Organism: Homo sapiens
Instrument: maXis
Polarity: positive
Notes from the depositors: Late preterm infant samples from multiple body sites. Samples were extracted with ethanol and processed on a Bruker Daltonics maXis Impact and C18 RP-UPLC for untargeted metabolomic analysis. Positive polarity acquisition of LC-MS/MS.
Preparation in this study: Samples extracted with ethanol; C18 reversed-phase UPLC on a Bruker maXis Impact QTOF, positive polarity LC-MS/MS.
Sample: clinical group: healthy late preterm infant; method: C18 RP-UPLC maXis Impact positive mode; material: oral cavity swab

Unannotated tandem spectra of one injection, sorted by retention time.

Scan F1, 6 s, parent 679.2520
337.1052[61%]
338.1103[9%]
365.1356[100%]
366.1394[21%]

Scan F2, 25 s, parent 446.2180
86.0967[46%]
87.0993[4%]
132.1025[100%]
133.1053[5%]
149.0617[11%]

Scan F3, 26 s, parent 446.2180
86.0961[53%]
132.1023[100%]
133.1042[6%]
149.0605[17%]

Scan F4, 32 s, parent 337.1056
120.0813[50%]
149.0544[4%]
166.0866[22%]
191.0298[4%]
215.0218[4%]
337.1060[100%]

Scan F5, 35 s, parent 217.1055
70.0659[10%]
72.0817[7%]
86.0985[5%]
95.0484[9%]
105.0357[14%]
107.0523[5%]
116.0680[10%]
133.0728[7%]
178.9984[7%]
197.0118[9%]
215.0230[19%]
215.1317[18%]
217.1049[100%]

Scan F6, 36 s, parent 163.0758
77.0388[4%]
79.0546[7%]
91.0547[7%]
93.0703[8%]
95.0495[7%]
103.0547[75%]
105.0432[13%]
120.0813[100%]

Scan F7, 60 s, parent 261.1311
109.0431[8%]
118.0473[24%]
125.0976[13%]
127.0096[4%]
127.0517[19%]
143.1086[10%]
144.0619[18%]
144.9959[5%]
151.0688[8%]
162.0831[16%]
171.0866[100%]
173.0503[5%]
177.0419[7%]
180.0917[80%]
181.0535[7%]
199.0662[22%]
217.0757[49%]
218.0788[5%]
235.0842[8%]
261.1325[80%]

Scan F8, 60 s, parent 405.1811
181.0531[7%]
199.0656[37%]
217.0758[100%]
218.0790[8%]
227.0593[8%]
235.0862[31%]
236.0884[5%]
245.0703[79%]
246.0735[5%]
263.0819[38%]
264.0850[6%]

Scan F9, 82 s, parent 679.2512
337.1060[43%]
338.1077[9%]
365.1377[100%]
366.1413[20%]

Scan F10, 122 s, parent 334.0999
105.0347[24%]
106.0372[5%]
149.0612[100%]
150.0647[9%]

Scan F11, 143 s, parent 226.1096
98.9774[5%]
105.0351[17%]
112.0406[100%]
226.1100[28%]

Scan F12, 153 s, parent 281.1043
92.0507[31%]
108.0451[60%]
109.0472[5%]
122.0726[8%]
123.0820[6%]
124.0879[100%]
125.0722[6%]
125.0914[9%]
154.0645[4%]
156.0130[56%]
157.0176[5%]
186.0345[17%]
204.0464[66%]
205.0463[9%]
206.0442[4%]
213.1171[22%]
265.1574[8%]
279.0933[20%]

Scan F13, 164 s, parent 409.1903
95.0901[3%]
106.0300[7%]
109.0298[14%]
124.0395[19%]
141.0579[5%]
268.0859[14%]
269.0834[4%]
391.1974[40%]
392.2014[6%]
407.1921[12%]
409.1920[100%]

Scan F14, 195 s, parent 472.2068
103.0404[5%]
127.0402[13%]
145.0515[7%]
151.0410[8%]
158.0842[6%]
171.0922[7%]
181.0519[4%]
191.0849[10%]
247.0906[5%]
251.1273[10%]
257.0769[5%]
261.1149[4%]
265.0770[4%]
265.1435[7%]
275.0822[9%]
293.0905[4%]
390.2332[4%]
408.2485[5%]
426.2097[5%]
454.1956[37%]
455.1984[12%]
472.2079[100%]

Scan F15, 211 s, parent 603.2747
227.0618[5%]
245.0728[22%]
263.0834[52%]
264.0868[5%]
281.0934[4%]
415.1686[100%]
416.1718[21%]
433.1791[6%]

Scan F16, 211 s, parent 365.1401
105.0344[20%]
137.0632[8%]
138.0347[6%]
147.0361[7%]
149.0621[16%]
205.0206[6%]
227.0592[11%]
243.1043[7%]
245.0716[17%]
263.0848[19%]
264.0954[8%]
271.0929[6%]
285.0682[9%]
309.1715[6%]
321.1710[6%]
347.1859[7%]
349.1624[7%]
349.2030[18%]
362.6938[11%]
363.1505[9%]
363.1815[20%]
365.1434[100%]

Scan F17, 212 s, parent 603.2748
227.0621[7%]
245.0727[27%]
263.0835[66%]
264.0867[7%]
281.0938[4%]
415.1685[100%]
416.1721[21%]
433.1791[5%]

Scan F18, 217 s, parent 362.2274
105.0352[89%]
123.0451[13%]
135.0853[12%]
137.0602[20%]
137.0998[15%]
147.0485[25%]
151.0397[19%]
161.0574[13%]
163.0786[100%]
164.0816[25%]
167.0733[28%]
215.0230[12%]
220.0871[19%]
257.1109[12%]
345.1850[65%]

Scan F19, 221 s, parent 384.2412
77.0404[8%]
89.0607[15%]
105.0354[92%]
133.1018[8%]
149.0626[49%]
152.0633[11%]
176.0781[8%]
179.0047[13%]
181.0386[11%]
185.0874[9%]
197.0154[28%]
215.0263[57%]
216.0279[9%]
233.0408[7%]
249.0450[8%]
267.0590[44%]
281.1263[12%]
282.0865[100%]
283.1263[7%]
285.0678[49%]
365.2505[7%]
371.0842[17%]

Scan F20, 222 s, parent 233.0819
77.0396[11%]
95.0513[17%]
96.0542[7%]
105.0352[100%]
106.0390[30%]
119.0029[7%]
149.0628[13%]
150.0625[6%]
160.9931[22%]
163.0297[6%]
179.0043[46%]
180.0067[12%]
182.9976[17%]
197.0154[69%]
198.0194[40%]
199.0107[6%]
201.0079[14%]
215.0269[91%]
216.0297[51%]
217.0291[10%]
219.0179[19%]
233.0825[61%]

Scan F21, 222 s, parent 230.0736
77.0398[7%]
95.0507[12%]
105.0354[100%]
106.0393[7%]
149.0621[52%]
150.0655[5%]
160.9939[15%]
163.0309[7%]
179.0044[34%]
197.0152[60%]
198.0191[5%]
215.0259[87%]
216.0296[6%]

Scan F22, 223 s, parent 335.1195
105.0350[90%]
106.0382[7%]
145.0191[8%]
149.0621[19%]
160.9936[8%]
163.0302[22%]
179.0041[19%]
181.0408[16%]
197.0151[39%]
207.0571[15%]
215.0258[60%]
216.0296[4%]
225.0676[10%]
230.0735[100%]
231.0759[4%]
249.0468[6%]
267.0577[34%]
285.0685[53%]
286.0717[6%]

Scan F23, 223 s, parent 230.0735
77.0405[8%]
95.0508[12%]
105.0355[100%]
106.0390[8%]
119.0033[4%]
149.0617[54%]
150.0656[6%]
160.9935[15%]
163.0301[7%]
179.0043[34%]
181.0403[5%]
197.0150[65%]
198.0193[4%]
215.0256[91%]
216.0291[7%]

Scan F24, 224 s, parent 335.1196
105.0351[97%]
106.0380[8%]
145.0193[8%]
149.0623[22%]
160.9939[9%]
163.0298[20%]
179.0047[24%]
181.0412[17%]
197.0150[40%]
207.0573[15%]
215.0261[62%]
216.0299[5%]
225.0679[10%]
230.0737[100%]
231.0754[4%]
233.0372[5%]
249.0468[8%]
267.0580[36%]
285.0686[55%]
286.0710[7%]

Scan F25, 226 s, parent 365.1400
105.0366[29%]
105.0702[9%]
119.0766[11%]
149.0592[16%]
151.0410[80%]
179.0027[11%]
197.0151[15%]
207.1533[10%]
215.0229[22%]
241.0762[10%]
247.0909[14%]
279.1447[10%]
282.0903[9%]
285.0672[15%]
318.2079[25%]
321.2238[38%]
348.2191[10%]
349.2149[100%]
350.2118[12%]
363.1838[24%]
363.2250[11%]
365.1443[86%]

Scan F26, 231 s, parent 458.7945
89.0619[11%]
105.0366[8%]
125.0982[6%]
133.0873[17%]
149.0599[9%]
155.1114[7%]
165.0585[7%]
215.0258[8%]
233.0515[10%]
233.0813[100%]
234.0847[13%]
245.0753[8%]
247.0913[7%]
249.0811[7%]
249.1506[27%]
250.1539[9%]
251.1668[11%]
263.0783[7%]
267.0553[8%]
285.0641[11%]
456.2459[10%]
457.2430[12%]

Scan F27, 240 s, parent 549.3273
89.0608[12%]
133.0881[15%]
144.0804[6%]
163.0401[5%]
177.1151[8%]
233.0815[16%]
337.1089[100%]
338.1124[20%]

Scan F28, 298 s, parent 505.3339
105.0337[2%]
107.0858[2%]
125.0957[2%]
149.0566[4%]
149.0959[3%]
189.1181[2%]
191.1062[2%]
227.1289[12%]
233.0764[7%]
245.1361[5%]
261.1110[2%]
263.0827[2%]
265.1474[2%]
267.1557[4%]
283.1619[2%]
285.0665[3%]
285.1015[2%]
303.1208[2%]
390.2036[2%]
471.2610[2%]
503.2937[6%]
505.3336[100%]

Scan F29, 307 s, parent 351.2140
105.0327[23%]
121.0278[25%]
121.1013[5%]
122.0300[9%]
123.0418[6%]
125.0962[10%]
135.0832[9%]
149.0604[20%]
150.0645[18%]
165.0539[23%]
166.0572[17%]
179.0014[6%]
197.0123[8%]
215.0209[6%]
231.0203[7%]
241.0465[6%]
259.0761[5%]
267.0841[6%]
335.2717[5%]
349.1967[22%]
349.2354[6%]
351.2127[100%]

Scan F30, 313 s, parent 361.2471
105.0328[39%]
106.0385[4%]
107.0848[5%]
123.0805[4%]
137.0967[4%]
149.0579[8%]
149.0965[6%]
163.0748[45%]
164.0788[4%]
167.1075[4%]
175.0742[5%]
180.0681[5%]
181.0903[5%]
194.1761[4%]
197.0105[11%]
209.0620[6%]
215.0279[8%]
278.1714[4%]
289.1607[5%]
317.1911[4%]
359.1833[5%]
361.2481[100%]

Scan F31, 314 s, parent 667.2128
227.1435[5%]
335.1814[8%]
335.2204[13%]
337.1042[100%]
338.1066[24%]
339.1120[5%]
353.0984[94%]
354.1015[18%]
549.2271[8%]
609.2527[15%]

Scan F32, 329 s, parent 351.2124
81.0696[5%]
95.0853[6%]
105.0326[6%]
149.0911[5%]
215.0215[9%]
291.1908[5%]
331.1883[5%]
335.1847[8%]
349.1577[6%]
349.1940[17%]
351.2101[100%]

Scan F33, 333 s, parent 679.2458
337.1023[49%]
338.1037[12%]
365.1334[100%]
366.1350[22%]
367.1772[5%]
385.1852[16%]
677.4382[4%]

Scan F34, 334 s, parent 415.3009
125.0947[3%]
149.0574[3%]
163.0753[5%]
367.1734[3%]
368.3101[4%]
413.2801[9%]
415.2996[100%]

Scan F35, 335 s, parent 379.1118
105.0337[17%]
120.0792[9%]
125.0969[6%]
145.1028[7%]
147.1178[5%]
149.0593[12%]
215.1292[10%]
377.1990[5%]
377.2313[6%]
379.1120[100%]

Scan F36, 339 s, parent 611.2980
123.1150[2%]
133.0865[2%]
149.0575[3%]
197.0781[4%]
211.0947[5%]
227.1262[5%]
261.1096[3%]
263.0756[2%]
337.1017[5%]
365.1318[2%]
401.2183[2%]
402.2159[2%]
403.2070[2%]
417.0792[2%]
423.1971[22%]
424.1982[7%]
437.2088[11%]
438.2146[2%]
608.3362[2%]
609.3083[5%]
609.3522[3%]
611.2980[100%]

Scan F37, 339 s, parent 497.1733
157.0820[2%]
233.0768[26%]
234.0783[3%]
261.1076[2%]
305.0962[1%]
381.0911[25%]
382.0949[5%]
497.1741[100%]

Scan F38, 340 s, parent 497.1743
157.0819[2%]
233.0765[33%]
234.0795[4%]
261.1083[2%]
305.0981[2%]
381.0912[32%]
382.0936[8%]
383.0959[1%]
497.1736[100%]

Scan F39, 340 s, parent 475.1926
105.0328[17%]
149.0221[6%]
149.0584[100%]
150.0614[10%]
163.0746[10%]
257.0959[7%]
429.3311[8%]
473.2481[5%]
473.3000[8%]

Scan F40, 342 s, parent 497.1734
129.0513[4%]
149.0586[1%]
233.0766[26%]
234.0815[4%]
261.1069[3%]
277.0665[11%]
278.0689[2%]
375.1381[2%]
381.0910[25%]
382.0941[5%]
497.1735[100%]

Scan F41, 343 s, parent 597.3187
123.0794[1%]
125.0959[2%]
133.0877[1%]
153.0894[2%]
171.0980[1%]
183.0993[2%]
189.1099[3%]
211.0919[7%]
227.1271[5%]
249.1114[2%]
283.1521[1%]
337.1030[2%]
369.1881[1%]
387.2327[4%]
407.0500[2%]
409.2162[19%]
410.2164[4%]
437.2112[9%]
438.2119[2%]
594.4069[1%]
595.3400[11%]
597.3183[100%]

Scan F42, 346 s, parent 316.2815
105.0323[38%]
149.0584[100%]
150.0623[10%]

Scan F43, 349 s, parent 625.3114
437.2081[14%]
477.9843[5%]
539.9999[11%]
622.0212[100%]
623.0240[26%]
625.3121[49%]

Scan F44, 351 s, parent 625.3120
477.9825[4%]
539.9994[11%]
622.0206[100%]
623.0235[24%]
625.3113[13%]

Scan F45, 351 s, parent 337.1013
105.0316[7%]
105.0693[6%]
107.0840[4%]
125.0919[4%]
137.0985[4%]
149.0594[7%]
197.0092[4%]
215.0198[7%]
259.1658[16%]
335.1780[9%]
335.2170[49%]
337.1008[100%]

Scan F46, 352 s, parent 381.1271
135.1143[5%]
149.0608[6%]
159.1152[4%]
176.9959[8%]
189.0858[4%]
193.1197[5%]
195.0026[17%]
197.0111[6%]
259.0906[6%]
369.1924[5%]
379.2795[4%]
381.1265[100%]

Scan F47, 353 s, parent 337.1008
89.0213[3%]
105.0334[7%]
121.1016[3%]
131.0851[4%]
147.0794[4%]
149.0589[4%]
163.1119[4%]
195.0968[4%]
197.0105[7%]
215.0166[5%]
259.1623[5%]
276.1994[4%]
294.2415[5%]
296.2579[4%]
335.1805[9%]
335.2161[39%]
337.1002[100%]

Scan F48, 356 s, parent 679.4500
335.2161[6%]
337.1012[28%]
337.2321[2%]
338.1010[4%]
363.1150[6%]
365.1313[60%]
365.2252[5%]
366.1346[15%]
367.1526[4%]
367.2037[15%]
368.2085[3%]
677.3811[3%]
677.4340[8%]
679.4517[100%]

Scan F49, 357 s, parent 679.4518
335.2154[9%]
337.1013[28%]
337.2302[3%]
338.1044[8%]
363.1171[3%]
365.1321[62%]
365.1913[3%]
365.2265[4%]
366.1356[17%]
367.1427[4%]
367.2046[17%]
677.3759[3%]
677.4344[7%]
679.4518[100%]

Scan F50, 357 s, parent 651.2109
335.2164[10%]
337.1008[100%]
337.2299[6%]
338.1043[20%]

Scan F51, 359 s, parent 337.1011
77.0377[1%]
95.0477[2%]
105.0326[31%]
106.0359[6%]
149.0581[20%]
150.0617[7%]
151.0638[2%]
160.9909[2%]
178.9990[6%]
180.0023[2%]
197.0104[11%]
198.0138[2%]
215.0208[16%]
216.0246[4%]
219.0149[1%]
267.0527[1%]
285.0597[3%]
337.1010[100%]

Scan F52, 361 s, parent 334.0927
105.0324[34%]
149.0583[100%]
150.0615[11%]
197.0102[4%]
215.0206[6%]

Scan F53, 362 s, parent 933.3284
469.0417[8%]
619.2173[100%]
620.2207[36%]
621.2194[11%]
637.2265[12%]

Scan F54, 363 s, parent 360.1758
105.0322[28%]
149.0580[100%]
150.0619[11%]

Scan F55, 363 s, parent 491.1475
105.0323[38%]
149.0581[60%]
150.0613[7%]
197.0101[6%]
215.0202[10%]
267.0505[5%]
285.0614[9%]
334.0924[100%]
335.0956[10%]
371.0754[11%]
389.0857[9%]
475.1001[26%]
476.1036[8%]

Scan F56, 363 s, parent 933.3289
469.0410[8%]
619.2162[100%]
620.2190[33%]
621.2173[10%]
637.2260[11%]
669.3204[6%]

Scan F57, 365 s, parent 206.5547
77.0376[9%]
95.0483[24%]
105.0322[100%]
106.0406[10%]
116.9998[10%]
150.9838[7%]
160.9899[12%]
168.9929[11%]
178.9994[27%]
183.9992[5%]
197.0102[74%]
202.0106[8%]

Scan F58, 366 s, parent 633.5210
149.0579[100%]
150.0608[10%]
245.2231[9%]
263.2336[15%]
281.2440[26%]
282.2476[5%]
299.2541[21%]
300.2569[4%]
337.1002[7%]

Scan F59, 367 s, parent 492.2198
105.0319[41%]
149.0577[61%]
150.0620[6%]
184.0702[5%]
197.0092[6%]
215.0200[10%]
267.0502[7%]
285.0608[9%]
334.0916[100%]
335.0952[11%]
371.0752[11%]
389.0867[9%]
475.0994[25%]
476.1030[7%]

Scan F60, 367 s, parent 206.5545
77.0380[13%]
81.0668[10%]
95.0474[24%]
105.0325[100%]
106.0378[15%]
117.0013[7%]
150.9831[17%]
160.9888[20%]
179.0007[40%]
197.0096[76%]

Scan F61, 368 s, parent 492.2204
105.0319[40%]
149.0578[68%]
150.0621[6%]
197.0097[7%]
215.0192[11%]
267.0508[5%]
285.0609[12%]
334.0922[100%]
335.0939[12%]
371.0754[12%]
389.0851[9%]
475.0985[30%]
476.1030[7%]

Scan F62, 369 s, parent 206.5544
56.9640[7%]
77.0382[21%]
95.0471[25%]
105.0337[100%]
106.0403[8%]
116.9988[7%]
150.9814[20%]
160.9865[16%]
168.9943[7%]
178.9977[36%]
197.0087[60%]
198.0133[12%]

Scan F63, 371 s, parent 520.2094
105.0312[6%]
149.0576[55%]
150.0606[4%]
184.0705[100%]
185.0743[5%]
193.0837[4%]
